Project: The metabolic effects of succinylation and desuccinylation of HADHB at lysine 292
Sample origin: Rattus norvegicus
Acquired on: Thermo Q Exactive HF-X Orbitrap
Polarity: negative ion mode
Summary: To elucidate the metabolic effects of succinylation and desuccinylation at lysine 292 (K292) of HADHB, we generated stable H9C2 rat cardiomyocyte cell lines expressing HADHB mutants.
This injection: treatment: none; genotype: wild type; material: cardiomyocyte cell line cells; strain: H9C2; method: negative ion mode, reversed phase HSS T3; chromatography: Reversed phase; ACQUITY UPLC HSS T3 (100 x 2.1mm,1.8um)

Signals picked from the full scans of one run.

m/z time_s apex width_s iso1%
88.039 11 7.4e6 6 -
87.008 15 1.2e7 25 -
78.958 18 7.8e6 3 -
88.039 18 7.5e6 20 -
89.023 32 5.6e7 10 -
141.015 39 9.0e8 4 5
305.022 39 2.6e8 4 9
387.027 39 2.3e8 4 11
223.019 39 2.0e8 4 7
469.026 39 1.5e8 4 14
551.034 39 1.2e8 4 17
633.036 39 8.9e7 4 20
715.035 39 7.3e7 4 20
797.043 39 4.0e7 4 22
879.038 39 2.3e7 3 24
484.999 39 9.7e6 4 -
567.003 39 9.3e6 4 -
649.011 39 8.0e6 3 -
320.996 39 7.6e6 4 -
338.987 40 3.9e7 2 -
353.005 40 2.2e7 2 -
145.097 40 1.2e7 6 -
227.101 40 1.2e7 4 -
96.959 41 5.5e8 3 -
402.994 41 1.0e8 3 10
178.962 41 5.2e7 4 -
628.055 41 2.7e7 2 -
98.955 41 2.4e7 2 -
364.959 41 2.2e7 3 -
446.958 41 1.9e7 4 -
96.969 41 2.4e9 3 -
78.958 41 4.6e8 3 -
178.972 41 2.1e8 3 -
216.927 41 1.5e8 2 -
260.976 41 5.1e7 4 -
112.936 41 3.8e7 2 -
282.959 41 3.5e7 3 -
241.011 41 2.6e7 3 -
156.990 41 1.5e7 4 -
236.931 42 3.4e7 2 -
132.029 42 2.9e7 3 -
274.887 42 2.5e7 2 -
154.927 43 1.4e8 3 -
156.925 43 4.1e7 3 -
212.886 43 3.5e7 6 -
214.883 43 2.2e7 6 -
352.779 43 2.2e7 7 -
292.828 43 1.9e7 2 -
294.823 43 1.6e7 3 -
350.782 43 1.6e7 6 -
354.777 43 9.3e6 14 -
392.800 43 7.6e6 4 -
270.845 43 3.1e7 6 -
272.842 43 3.1e7 5 -
330.800 43 2.0e7 6 -
388.758 43 1.7e7 5 -
328.803 43 1.6e7 6 -
410.740 43 1.1e7 13 -
274.839 43 1.0e7 6 -
332.798 43 9.6e6 7 -
150.885 44 1.4e8 5 -
96.921 44 1.2e8 7 -
270.797 44 1.0e8 4 -
210.841 44 9.0e7 4 -
208.844 44 7.1e7 4 -
154.880 44 4.7e7 5 -
324.761 44 2.6e7 4 -
384.716 44 2.2e7 4 -
560.593 44 1.9e7 4 -
330.752 44 1.8e7 4 -
386.713 44 1.8e7 4 -
562.586 44 1.7e7 4 -
442.674 44 1.7e7 4 -
446.671 44 1.2e7 4 -
500.636 44 1.2e7 4 -
504.628 44 1.2e7 4 -
342.733 44 1.1e7 4 -
564.582 44 9.9e6 4 -
382.719 44 7.7e6 4 -
92.927 45 1.1e9 7 -
94.924 45 7.1e8 5 -
268.801 45 1.4e8 4 -
152.883 45 1.4e8 5 -
266.804 45 8.8e7 4 -
326.759 45 5.1e7 4 -
212.839 45 4.6e7 4 -
328.756 45 4.3e7 4 -
272.794 45 3.0e7 4 -
284.775 45 2.6e7 4 -
108.901 45 2.3e7 7 -
286.772 45 1.8e7 4 -
502.633 45 1.8e7 4 -
444.672 45 1.7e7 4 -
110.898 45 1.6e7 7 -
282.776 45 1.5e7 4 -
558.596 45 1.4e7 4 -
226.815 45 1.2e7 4 -
344.731 45 1.1e7 4 -
388.713 45 1.0e7 4 -
576.564 45 9.1e6 3 -
